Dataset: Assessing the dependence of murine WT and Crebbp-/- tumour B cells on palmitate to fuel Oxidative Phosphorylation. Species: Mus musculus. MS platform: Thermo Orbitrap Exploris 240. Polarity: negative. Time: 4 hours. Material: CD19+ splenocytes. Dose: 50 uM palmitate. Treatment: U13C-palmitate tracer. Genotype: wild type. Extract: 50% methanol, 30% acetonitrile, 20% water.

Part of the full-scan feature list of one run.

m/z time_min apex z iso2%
458.826 14.90 8.4e4 - -
408.855 14.90 8.3e4 - -
303.903 14.90 7.6e4 - -
670.755 14.90 7.5e4 - -
384.876 14.90 7.3e4 - -
373.885 14.90 7.1e4 - -
409.867 14.90 7.1e4 - -
356.885 14.90 6.7e4 - -
336.888 14.90 6.6e4 - -
629.784 14.90 6.1e4 - -
608.790 14.90 6.0e4 - -
495.834 14.90 5.2e4 - -
589.911 14.90 5.0e4 - -
640.779 14.90 5.0e4 - -
412.886 14.90 4.5e4 - -
522.806 14.90 4.2e4 - -
840.698 14.90 4.0e4 - -
542.809 14.90 3.8e4 - -
476.837 14.90 3.7e4 - -
629.904 14.90 3.6e4 - -
364.873 14.91 1.6e5 - -
396.861 14.91 1.6e5 - -
344.877 14.91 1.6e5 - -
397.859 14.91 1.5e5 - -
417.855 14.91 1.3e5 1 -
450.841 14.91 1.3e5 - -
429.847 14.91 1.1e5 - -
555.807 14.91 1.0e5 - -
120.972 14.91 1.0e5 - -
556.806 14.91 9.6e4 - -
503.824 14.91 9.3e4 - -
564.791 14.91 8.6e4 - -
588.794 14.91 8.4e4 - -
375.869 14.91 7.6e4 - -
482.829 14.91 7.1e4 - -
478.858 14.91 6.5e4 - -
389.870 14.91 6.3e4 - -
682.766 14.91 5.7e4 - -
331.894 14.91 5.2e4 - -
442.853 14.91 5.1e4 - -
606.779 14.91 4.4e4 - -
693.761 14.91 4.0e4 - -
860.700 14.91 3.6e4 - -
449.843 14.93 1.1e5 - -
662.771 14.93 9.7e4 - -
523.819 14.93 9.5e4 - -
641.776 14.93 9.1e4 - -
323.883 14.93 8.9e4 - -
576.802 14.93 8.0e4 - -
333.899 14.93 7.9e4 - -
609.788 14.93 7.9e4 - -
485.838 14.93 7.6e4 - -
386.881 14.93 7.5e4 - -
515.831 14.93 7.3e4 - -
470.837 14.93 7.3e4 - -
399.870 14.93 7.3e4 - -
768.735 14.93 6.4e4 - -
673.765 14.93 6.0e4 - -
439.863 14.93 6.0e4 - -
747.740 14.93 5.9e4 - -
620.783 14.93 5.8e4 - -
714.754 14.93 5.7e4 - -
558.816 14.93 5.5e4 - -
462.849 14.93 5.1e4 - -
577.802 14.93 5.0e4 - -
417.862 14.93 4.8e4 - -
621.796 14.93 4.5e4 - -
820.719 14.93 4.4e4 - -
726.747 14.93 4.3e4 - -
548.816 14.93 4.2e4 - -
767.735 14.93 4.0e4 - -
538.821 14.94 1.2e5 - -
694.758 14.94 9.1e4 - -
630.785 14.94 8.8e4 - -
715.753 14.94 8.3e4 - -
661.772 14.94 7.5e4 - -
419.866 14.94 6.4e4 - -
355.873 14.94 6.4e4 - -
644.784 14.94 6.1e4 - -
366.884 14.94 6.0e4 - -
611.799 14.94 5.4e4 - -
664.782 14.94 5.3e4 - -
821.718 14.94 4.7e4 - -
853.704 14.94 4.7e4 - -
725.757 14.94 4.4e4 - -
568.813 14.94 4.2e4 - -
567.801 14.94 3.9e4 - -
472.849 14.94 3.8e4 - -
81.046 14.96 4.9e5 - -
505.835 14.96 9.5e4 - -
800.723 14.96 5.5e4 - -
591.803 14.96 4.8e4 - -
736.748 14.96 3.9e4 - -
822.721 14.97 7.6e4 - -
708.771 14.97 6.4e4 - -
704.763 14.97 6.3e4 - -
787.399 14.97 6.2e4 - -
788.734 14.97 5.5e4 - -
702.759 14.99 6.6e4 - -
111.020 14.99 4.7e4 - -
96.988 15.00 5.8e5 - -
109.041 15.00 7.4e4 - -
94.030 15.00 5.9e4 - -
100.004 15.00 5.0e4 - -
165.058 15.02 8.6e4 - -
400.850 15.02 7.6e4 - -
134.986 15.02 6.8e4 - -
803.070 15.03 1.4e5 - -
440.882 15.05 1.7e5 - -
228.923 15.07 5.3e5 - -
162.955 15.07 3.3e5 - -
732.760 15.08 2.4e5 - -
747.423 15.08 1.3e5 - -
182.923 15.08 1.2e5 - -
350.870 15.08 8.7e4 - -
95.025 15.08 8.2e4 - -
84.991 15.08 7.7e4 - -
803.404 15.08 7.5e4 - -
462.868 15.10 2.4e5 - -
91.040 15.10 1.4e5 - -
720.765 15.10 1.0e5 - -
356.904 15.11 6.1e5 - -
873.378 15.11 4.5e5 - -
100.987 15.11 3.5e5 - -
852.719 15.11 2.4e5 - -
860.381 15.11 2.4e5 - -
246.898 15.11 2.2e5 - -
782.077 15.11 2.0e5 - -
74.962 15.11 1.3e5 - -
864.743 15.11 1.3e5 - -
614.801 15.13 5.4e5 - -
579.824 15.13 5.2e5 - -
746.755 15.13 4.8e5 - -
315.402 15.13 4.8e5 - -
334.909 15.13 4.7e5 - -
431.868 15.13 4.6e5 - -
347.880 15.13 3.8e5 - -
833.744 15.13 3.6e5 - -
792.241 15.13 2.9e5 - -
420.864 15.13 2.9e5 - -
294.914 15.13 2.8e5 - -
256.927 15.13 2.8e5 - -
286.891 15.13 2.8e5 - -
79.863 15.13 2.5e5 - -
795.415 15.13 2.4e5 - -
334.878 15.13 2.3e5 - -
602.307 15.13 2.3e5 - -
374.890 15.13 2.2e5 - -
102.990 15.13 2.2e5 - -
736.797 15.13 2.1e5 - -
515.851 15.13 1.8e5 - -
268.963 15.13 1.6e5 - -
710.118 15.13 1.5e5 - -
402.882 15.13 1.5e5 - -
376.907 15.14 7.3e5 - -
568.832 15.14 6.1e5 - -
228.938 15.14 5.7e5 - -
162.956 15.14 5.7e5 - -
772.245 15.14 5.6e5 - -
334.883 15.14 5.6e5 - -
685.788 15.14 5.3e5 - -
162.964 15.14 5.0e5 - -
91.637 15.14 4.8e5 - -
724.773 15.14 4.5e5 - -
769.771 15.14 4.5e5 - -
182.989 15.14 4.2e5 - -
294.892 15.14 4.1e5 - -
334.907 15.14 4.0e5 - -
738.112 15.14 3.9e5 - -
655.289 15.14 3.8e5 2 -
454.352 15.14 3.8e5 - -
825.059 15.14 3.6e5 - -
335.398 15.14 3.4e5 - -
100.217 15.14 3.4e5 - -
727.778 15.14 3.3e5 - -
648.118 15.14 3.2e5 - -
187.955 15.14 3.2e5 - -
752.767 15.14 3.2e5 - -
154.994 15.14 3.1e5 - -
705.797 15.14 3.0e5 - -
817.398 15.14 3.0e5 - -
816.083 15.14 3.0e5 - -
83.725 15.14 2.9e5 - -
760.094 15.14 2.8e5 - -
388.887 15.14 2.7e5 - -
612.811 15.14 2.5e5 - -
522.863 15.14 2.5e5 - -
334.913 15.14 2.5e5 - -
226.929 15.14 2.4e5 - -
171.960 15.14 2.3e5 - -
878.209 15.14 2.2e5 - -
74.025 15.14 2.2e5 - -
825.393 15.14 2.0e5 - -
73.726 15.14 2.0e5 - -
352.945 15.14 1.6e5 - -
294.919 15.14 1.6e5 - -
683.815 15.14 1.5e5 - -
717.289 15.14 1.3e5 - -
392.855 15.14 1.3e5 - -
93.001 15.14 1.2e5 - -
